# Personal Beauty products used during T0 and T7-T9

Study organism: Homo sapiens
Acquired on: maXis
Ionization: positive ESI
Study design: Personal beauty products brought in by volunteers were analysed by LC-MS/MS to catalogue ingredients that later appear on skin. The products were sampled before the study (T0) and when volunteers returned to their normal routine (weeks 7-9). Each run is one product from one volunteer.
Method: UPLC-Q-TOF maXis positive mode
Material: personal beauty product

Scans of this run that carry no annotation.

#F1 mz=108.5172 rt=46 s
Ion m/z	relative abundance
87.002	100.0
89.942	49.7
90.947	61.8
105.039	28.5

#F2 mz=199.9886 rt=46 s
Ion m/z	relative abundance
89.966	44.8
97.968	52.6
116.973	35.4
128.953	100.0
146.963	43.1
154.077	34.5
157.948	21.6
157.999	50.0
158.961	37.1
159.945	45.7
171.124	17.2
175.018	48.3
175.984	34.5
176.016	14.7
176.974	100.0
177.975	52.6
182.956	26.7
184.077	37.9

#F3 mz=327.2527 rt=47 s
Ion m/z	relative abundance
157.087	28.9
160.028	20.0
188.028	9.5
188.128	31.7
207.138	13.4
225.113	100.0
226.100	10.5
227.120	12.2
227.264	8.4
227.975	7.6
232.090	9.5
244.093	9.5
262.097	18.4
266.997	10.3
285.276	8.6
308.076	11.5
309.876	7.2
325.114	13.8

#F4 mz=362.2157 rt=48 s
Ion m/z	relative abundance
155.893	3.9
157.083	29.9
158.088	7.3
182.234	4.8
216.074	3.1
217.121	3.2
226.114	3.6
227.768	4.3
228.121	100.0
228.227	3.2
229.124	14.7
248.109	3.4
284.843	3.2
289.123	3.5

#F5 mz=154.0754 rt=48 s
Ion m/z	relative abundance
96.033	23.6
105.036	47.7
113.961	43.0
114.044	39.7
118.094	19.8
133.021	25.3
134.058	50.2
135.095	24.5
136.107	40.1
137.048	25.7
154.077	100.0

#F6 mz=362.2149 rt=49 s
Ion m/z	relative abundance
89.063	3.4
157.084	26.6
228.121	100.0
229.124	10.7
230.050	3.5
230.122	3.8
233.066	3.0
233.106	3.3
305.962	3.5

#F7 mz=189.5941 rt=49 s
Ion m/z	relative abundance
108.939	39.6
114.044	47.2
115.008	45.1
115.954	72.5
135.951	100.0
143.997	39.6
147.957	62.6
165.993	56.0
167.976	25.3
171.103	48.3
172.092	61.5
172.975	40.7
173.048	49.4

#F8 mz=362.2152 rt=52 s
Ion m/z	relative abundance
157.083	32.0
228.121	100.0
229.065	3.6
229.122	11.1
278.215	3.1

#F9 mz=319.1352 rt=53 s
Ion m/z	relative abundance
144.959	9.3
154.074	13.1
167.971	9.3
182.234	3.3
185.033	10.0
189.951	7.4
200.089	5.0
206.146	10.2
219.055	10.2
232.090	11.2
232.984	4.0
233.112	13.8
234.973	9.0
237.071	11.4
265.138	9.0
277.065	9.8
319.135	100.0

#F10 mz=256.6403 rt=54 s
Ion m/z	relative abundance
89.059	23.8
109.097	34.6
117.091	31.3
149.135	32.4
170.113	23.8
173.045	23.8
174.020	19.5
188.127	41.6
190.093	100.0
191.056	32.4
191.090	25.4
193.057	18.9
207.058	26.5
210.107	34.6
215.195	17.8
239.146	35.7
240.154	24.3
248.109	21.6

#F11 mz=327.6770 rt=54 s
Ion m/z	relative abundance
113.010	22.4
136.859	18.5
157.079	21.6
160.056	9.3
171.920	11.2
175.078	28.2
175.884	19.3
194.202	7.7
206.133	24.7
209.019	21.6
225.115	100.0
246.964	22.0
262.098	24.3
267.272	17.8
285.282	20.1
287.196	10.4
296.816	20.8
327.677	22.4

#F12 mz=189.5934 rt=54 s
Ion m/z	relative abundance
96.910	36.5
112.972	61.5
112.987	56.2
131.009	33.3
133.014	35.4
137.964	44.8
138.066	74.0
143.994	58.3
146.972	61.5
147.069	100.0
149.969	57.3
165.988	52.1
166.979	71.9
168.100	67.7
168.853	59.4
170.116	49.0
171.030	37.5
171.129	70.8
